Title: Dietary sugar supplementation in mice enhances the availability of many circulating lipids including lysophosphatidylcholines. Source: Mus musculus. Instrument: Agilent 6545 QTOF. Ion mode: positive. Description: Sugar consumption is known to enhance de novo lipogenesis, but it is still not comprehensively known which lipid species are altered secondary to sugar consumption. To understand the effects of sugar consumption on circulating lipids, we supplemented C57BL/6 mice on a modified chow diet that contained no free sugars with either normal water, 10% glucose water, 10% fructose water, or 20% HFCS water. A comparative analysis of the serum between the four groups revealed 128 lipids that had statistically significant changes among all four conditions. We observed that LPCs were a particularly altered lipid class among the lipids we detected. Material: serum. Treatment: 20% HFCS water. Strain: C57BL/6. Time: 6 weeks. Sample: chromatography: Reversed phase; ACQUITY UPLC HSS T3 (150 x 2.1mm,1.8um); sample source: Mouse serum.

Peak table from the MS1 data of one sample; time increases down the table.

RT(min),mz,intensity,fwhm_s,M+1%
2.58,323.1,8.6e2,7,-
2.58,489.4,7.0e2,9,-
2.59,695.1,3.7e2,7,-
2.59,251.2,8.9e2,7,-
2.59,405.1,5.2e2,6,-
2.60,370.3,1.8e3,9,-
2.60,445.6,5.0e2,8,-
2.60,503.4,3.9e2,8,-
2.61,186.2,8.4e2,6,-
2.61,251.1,6.9e2,7,-
2.61,902.8,6.2e2,31,-
2.61,410.2,4.9e2,4,-
2.63,502.4,1.4e3,9,-
2.63,371.3,5.3e2,11,-
2.63,221.1,4.4e2,7,-
2.63,1276.7,5.6e2,125,-
2.63,335.2,4.2e2,11,-
2.64,304.3,2.1e3,9,32
2.64,588.8,3.3e2,4,-
2.65,295.2,9.4e2,11,-
2.65,227.2,5.6e2,5,-
2.65,568.3,4.6e2,10,-
2.65,237.2,4.3e2,5,-
2.66,231.2,6.1e2,5,-
2.68,242.9,4.1e2,8,-
2.68,382.3,3.8e2,9,-
2.70,414.3,4.6e2,7,-
2.71,281.2,4.3e2,7,-
2.72,337.2,3.5e2,7,-
2.73,447.2,3.7e2,5,-
2.73,792.8,4.7e2,20,-
2.74,534.3,4.0e2,6,-
2.75,600.4,6.1e2,10,-
2.78,674.5,1.0e3,11,48
2.78,219.1,7.2e2,19,-
2.78,413.2,6.3e2,6,-
2.79,470.3,2.4e3,7,27
2.79,313.1,9.8e2,8,-
2.79,386.2,7.7e2,8,-
2.79,249.1,3.8e2,9,-
2.81,741.5,8.8e2,10,-
2.81,256.3,4.4e2,16,-
2.81,299.2,3.9e2,7,-
2.81,335.2,3.6e2,3,-
2.82,760.5,3.3e2,13,-
2.83,763.5,5.2e2,8,-
2.83,764.0,4.5e2,6,-
2.83,1496.6,4.3e2,53,-
2.83,391.2,3.4e2,6,-
2.84,251.1,1.3e3,7,-
2.86,323.1,1.1e3,7,-
2.86,742.0,6.4e2,10,-
2.87,410.2,5.9e2,7,-
2.87,242.9,3.4e2,6,-
2.88,719.4,1.4e3,10,45
2.88,286.3,5.7e2,9,-
2.88,757.5,3.9e2,7,-
2.88,720.0,1.2e3,9,-
2.88,736.0,4.8e2,7,-
2.88,324.1,3.3e2,4,-
2.89,697.4,2.2e3,10,34
2.89,697.9,1.7e3,10,-
2.89,302.3,9.4e2,7,-
2.89,758.0,3.8e2,7,-
2.90,610.9,4.8e2,3,-
2.91,323.3,4.2e2,5,-
2.92,714.0,6.7e2,7,-
2.92,735.5,5.3e2,8,-
2.93,713.5,8.1e2,7,-
2.93,283.2,5.3e2,6,-
2.93,485.4,3.4e2,7,-
2.93,692.0,7.6e2,10,-
2.93,601.4,4.2e2,10,-
2.94,632.9,7.3e2,12,-
2.95,676.4,1.4e3,8,-
2.95,691.5,9.8e2,7,35
2.96,295.2,8.0e2,15,-
2.96,588.9,5.3e2,4,-
2.96,1288.8,3.5e2,6,-
2.97,654.4,1.6e3,12,-
2.97,654.9,7.1e2,12,-
2.97,1245.8,4.5e2,10,-
2.97,669.5,1.4e3,7,-
2.97,449.2,8.3e2,9,-
2.98,670.0,9.6e2,9,-
2.98,278.2,6.3e2,9,-
2.98,522.2,5.5e2,7,-
2.99,600.9,4.7e2,10,-
3.00,592.3,6.1e2,10,-
3.00,670.5,4.2e2,8,-
3.01,647.9,1.4e3,7,-
3.01,709.1,6.5e2,11,-
3.01,892.5,3.4e2,3,-
3.02,1157.7,1.4e3,12,-
3.02,1200.7,1.3e3,12,70
3.02,625.4,2.3e3,10,-
3.02,374.9,2.2e3,142,-
3.02,550.9,1.8e3,133,-
3.02,647.4,1.6e3,9,34
3.02,566.9,1.2e3,12,-
